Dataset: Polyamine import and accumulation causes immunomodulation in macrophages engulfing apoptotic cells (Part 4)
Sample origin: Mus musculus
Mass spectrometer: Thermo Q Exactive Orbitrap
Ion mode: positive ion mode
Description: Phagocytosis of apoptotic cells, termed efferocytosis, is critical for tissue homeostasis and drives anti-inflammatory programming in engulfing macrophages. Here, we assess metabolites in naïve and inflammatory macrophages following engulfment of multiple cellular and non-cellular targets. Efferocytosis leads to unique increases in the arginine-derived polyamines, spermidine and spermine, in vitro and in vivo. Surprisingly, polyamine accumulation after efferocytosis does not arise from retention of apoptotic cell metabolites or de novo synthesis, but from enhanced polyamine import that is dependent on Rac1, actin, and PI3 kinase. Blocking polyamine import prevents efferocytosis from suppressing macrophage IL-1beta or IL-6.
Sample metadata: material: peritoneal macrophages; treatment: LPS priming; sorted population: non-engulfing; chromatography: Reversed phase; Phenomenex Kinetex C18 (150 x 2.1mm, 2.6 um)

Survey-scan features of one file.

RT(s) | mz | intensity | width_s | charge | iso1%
55 | 68.994 | 5.9e4 | 7 | - | -
55 | 112.062 | 5.4e4 | 3 | - | -
55 | 188.128 | 4.7e4 | 5 | - | -
56 | 156.066 | 5.4e4 | 12 | - | -
56 | 172.992 | 5.0e4 | 4 | - | -
56 | 133.105 | 4.8e4 | 8 | - | -
57 | 81.071 | 7.7e4 | 60 | - | -
57 | 171.959 | 7.2e4 | 26 | - | -
57 | 200.995 | 7.2e4 | 22 | - | -
57 | 145.086 | 4.8e4 | 14 | - | -
57 | 156.077 | 4.0e4 | 2 | - | -
57 | 90.056 | 8.1e5 | 61 | - | -
57 | 159.084 | 2.5e5 | 67 | - | -
57 | 196.008 | 1.0e5 | 10 | - | -
57 | 158.154 | 5.4e4 | 13 | - | -
57 | 104.046 | 5.2e4 | 2 | - | -
57 | 197.117 | 4.8e4 | 17 | - | -
57 | 113.024 | 4.6e4 | 11 | - | -
57 | 143.070 | 1.5e5 | 64 | - | -
57 | 100.012 | 1.3e5 | 25 | - | -
57 | 113.096 | 5.0e4 | 24 | - | -
57 | 87.005 | 4.8e4 | 9 | - | -
57 | 187.107 | 4.5e4 | 8 | - | -
57 | 224.987 | 4.2e4 | 5 | - | -
57 | 213.112 | 3.9e4 | 3 | - | -
58 | 159.969 | 8.7e5 | 21 | - | -
58 | 189.959 | 1.3e5 | 21 | - | -
58 | 303.883 | 6.8e4 | 20 | - | -
58 | 153.127 | 4.9e4 | 17 | - | -
58 | 141.102 | 4.8e4 | 8 | - | -
58 | 116.972 | 4.7e4 | 10 | - | -
58 | 192.975 | 4.1e4 | 4 | - | -
58 | 236.994 | 3.8e4 | 2 | - | -
58 | 97.029 | 3.9e4 | 2 | - | -
58 | 99.014 | 1.9e5 | 3 | - | -
58 | 183.945 | 7.1e4 | 21 | - | -
58 | 74.099 | 5.8e4 | 10 | - | -
58 | 191.956 | 4.5e4 | 5 | - | -
59 | 560.078 | 6.1e4 | 13 | - | -
59 | 487.949 | 5.4e4 | 8 | - | -
59 | 208.004 | 5.3e4 | 14 | - | -
59 | 173.079 | 4.8e4 | 3 | - | -
59 | 85.060 | 4.6e4 | 3 | - | -
59 | 112.520 | 4.1e4 | 4 | - | -
59 | 190.967 | 3.9e4 | 2 | - | -
59 | 132.102 | 8.2e5 | 11 | - | -
59 | 153.998 | 2.1e5 | 11 | - | -
59 | 155.993 | 1.4e5 | 7 | - | -
59 | 115.017 | 9.8e4 | 24 | - | -
59 | 190.979 | 8.5e4 | 27 | - | -
59 | 215.983 | 7.7e4 | 24 | - | -
59 | 417.962 | 5.7e4 | 8 | - | -
59 | 181.992 | 4.8e4 | 3 | - | -
59 | 137.081 | 4.2e4 | 3 | - | -
60 | 101.060 | 1.8e5 | 69 | - | -
60 | 465.967 | 1.3e5 | 21 | - | -
60 | 136.087 | 4.7e4 | 21 | - | -
60 | 159.065 | 4.4e4 | 8 | - | -
60 | 144.138 | 4.3e4 | 7 | - | -
61 | 173.956 | 3.4e4 | 3 | - | -
61 | 86.024 | 3.8e4 | 5 | - | -
61 | 175.107 | 4.1e4 | 6 | - | -
62 | 191.956 | 3.9e4 | 2 | - | -
62 | 110.522 | 2.8e5 | 1 | - | -
62 | 175.942 | 4.9e4 | 2 | - | -
63 | 160.116 | 6.3e4 | 30 | - | -
63 | 185.983 | 1.1e5 | 30 | - | -
63 | 119.014 | 5.0e4 | 4 | - | -
63 | 113.024 | 4.1e4 | 4 | - | -
64 | 128.082 | 3.9e4 | 3 | - | -
64 | 232.980 | 5.1e4 | 4 | - | -
64 | 159.076 | 4.3e4 | 5 | - | -
64 | 99.014 | 1.4e5 | 5 | - | -
65 | 403.967 | 2.7e5 | 20 | - | -
65 | 87.092 | 2.1e5 | 53 | - | -
65 | 155.993 | 9.8e4 | 15 | - | -
65 | 129.055 | 6.2e4 | 10 | - | -
65 | 173.078 | 5.4e4 | 4 | - | -
65 | 346.031 | 5.3e4 | 4 | - | -
65 | 196.154 | 5.1e4 | 7 | - | -
65 | 142.061 | 4.3e4 | 3 | - | -
65 | 97.029 | 4.2e4 | 6 | - | -
65 | 148.097 | 4.1e4 | 3 | - | -
65 | 444.988 | 4.0e4 | 4 | - | -
65 | 81.045 | 3.9e4 | 4 | - | -
65 | 123.092 | 3.9e4 | 3 | - | -
65 | 139.050 | 3.9e4 | 3 | - | -
65 | 478.969 | 6.4e4 | 15 | - | -
65 | 128.118 | 5.0e4 | 7 | - | -
65 | 154.097 | 4.6e4 | 2 | - | -
66 | 110.522 | 1.9e5 | 2 | - | -
66 | 103.087 | 8.5e4 | 56 | - | -
66 | 95.044 | 6.1e4 | 11 | - | -
67 | 383.982 | 5.2e5 | 26 | 1 | 12
67 | 98.061 | 2.2e5 | 72 | - | -
67 | 126.103 | 1.6e5 | 50 | - | -
67 | 379.990 | 1.2e5 | 21 | - | -
67 | 405.964 | 8.3e4 | 17 | - | -
67 | 399.012 | 5.8e4 | 12 | - | -
67 | 434.990 | 5.7e4 | 10 | - | -
67 | 217.154 | 5.6e4 | 3 | - | -
67 | 238.145 | 5.5e4 | 17 | - | -
67 | 137.082 | 5.2e4 | 15 | - | -
67 | 116.053 | 5.1e4 | 9 | - | -
67 | 104.046 | 4.4e4 | 11 | - | -
67 | 173.092 | 4.1e4 | 2 | - | -
67 | 81.521 | 9.8e5 | 12 | - | -
67 | 104.031 | 2.1e5 | 53 | - | -
67 | 87.045 | 1.3e5 | 41 | - | -
67 | 365.995 | 6.9e4 | 26 | - | -
67 | 184.485 | 5.1e4 | 5 | - | -
67 | 121.101 | 4.3e4 | 5 | - | -
67 | 139.098 | 4.2e4 | 13 | - | -
68 | 168.016 | 2.5e5 | 39 | - | -
68 | 164.136 | 1.9e5 | 64 | - | -
68 | 128.046 | 4.9e4 | 20 | - | -
68 | 142.097 | 4.6e4 | 9 | - | -
68 | 105.043 | 4.4e4 | 4 | - | -
68 | 444.989 | 4.2e4 | 3 | - | -
68 | 132.121 | 3.9e4 | 4 | - | -
68 | 107.031 | 2.5e5 | 46 | - | -
68 | 158.003 | 2.5e5 | 43 | - | -
68 | 342.014 | 2.0e5 | 28 | - | -
68 | 368.993 | 1.2e5 | 23 | - | -
68 | 156.966 | 1.2e5 | 48 | - | -
68 | 201.972 | 4.5e4 | 6 | - | -
68 | 110.522 | 2.7e5 | 2 | - | -
68 | 197.117 | 4.7e4 | 13 | - | -
69 | 140.082 | 9.6e4 | 59 | - | -
69 | 171.138 | 8.4e4 | 60 | - | -
69 | 112.520 | 5.3e4 | 8 | - | -
69 | 111.537 | 4.3e4 | 4 | - | -
69 | 171.993 | 4.3e5 | 49 | - | -
69 | 99.045 | 2.4e5 | 61 | - | -
69 | 382.988 | 2.2e5 | 24 | - | -
69 | 99.014 | 1.3e5 | 4 | - | -
69 | 324.001 | 7.5e4 | 25 | - | -
69 | 201.018 | 5.8e4 | 7 | - | -
69 | 137.096 | 5.4e4 | 12 | - | -
69 | 86.024 | 4.2e4 | 5 | - | -
69 | 152.071 | 4.2e4 | 7 | - | -
69 | 134.045 | 3.9e4 | 3 | - | -
69 | 97.992 | 1.1e6 | 49 | - | -
69 | 367.990 | 1.0e6 | 30 | - | -
69 | 363.035 | 4.2e5 | 26 | - | -
69 | 145.035 | 3.5e5 | 45 | - | -
69 | 443.985 | 2.9e5 | 30 | - | -
69 | 348.013 | 1.9e5 | 28 | - | -
69 | 389.972 | 1.8e5 | 22 | - | -
69 | 120.024 | 1.5e5 | 16 | - | -
69 | 173.030 | 1.3e5 | 48 | - | -
69 | 171.005 | 1.0e5 | 49 | - | -
69 | 103.032 | 7.8e4 | 46 | - | -
69 | 162.998 | 7.0e4 | 20 | - | -
69 | 346.031 | 6.3e4 | 3 | - | -
69 | 82.066 | 6.1e4 | 49 | - | -
69 | 132.004 | 5.7e4 | 9 | - | -
69 | 156.138 | 5.6e4 | 10 | - | -
69 | 187.000 | 5.5e4 | 12 | - | -
69 | 187.107 | 5.1e4 | 7 | - | -
69 | 154.086 | 4.5e4 | 3 | - | -
70 | 85.077 | 7.2e5 | 48 | - | -
70 | 113.024 | 4.7e4 | 3 | - | -
71 | 159.113 | 7.8e5 | 31 | - | -
71 | 116.082 | 5.6e4 | 41 | - | -
72 | 302.019 | 3.3e5 | 29 | - | -
72 | 84.960 | 2.0e5 | 49 | - | -
72 | 155.013 | 1.2e5 | 44 | - | -
72 | 218.033 | 1.0e5 | 37 | - | -
72 | 126.990 | 9.3e4 | 47 | - | -
72 | 470.987 | 7.9e4 | 28 | - | -
72 | 196.993 | 6.3e4 | 21 | - | -
72 | 71.061 | 6.3e4 | 57 | - | -
72 | 74.099 | 5.4e4 | 5 | - | -
72 | 180.044 | 5.0e4 | 5 | - | -
72 | 136.087 | 4.8e4 | 5 | - | -
72 | 303.921 | 4.4e4 | 2 | - | -
72 | 120.024 | 1.3e5 | 3 | - | -
72 | 119.014 | 6.2e4 | 15 | - | -
72 | 74.024 | 5.0e4 | 2 | - | -
72 | 81.045 | 4.1e4 | 3 | - | -
73 | 123.041 | 1.4e5 | 52 | - | -
73 | 110.522 | 2.6e5 | 6 | - | -
73 | 128.118 | 3.8e4 | 3 | - | -
73 | 121.065 | 3.7e4 | 3 | - | -
73 | 86.084 | 3.7e4 | 3 | - | -
73 | 113.035 | 5.6e4 | 6 | - | -
73 | 97.029 | 5.3e4 | 2 | - | -
74 | 111.541 | 2.6e5 | 12 | - | -
74 | 352.045 | 4.0e4 | 2 | - | -
74 | 99.014 | 1.2e5 | 2 | - | -
75 | 117.055 | 6.7e4 | 56 | - | -
76 | 100.033 | 2.7e5 | 22 | - | -
76 | 99.014 | 1.3e5 | 2 | - | -
76 | 227.164 | 3.8e4 | 3 | - | -
76 | 131.082 | 3.0e5 | 49 | - | -
76 | 100.059 | 6.4e4 | 43 | - | -
76 | 691.010 | 6.2e4 | 22 | - | -
76 | 186.131 | 5.8e4 | 46 | - | -
76 | 86.024 | 5.2e4 | 3 | - | -
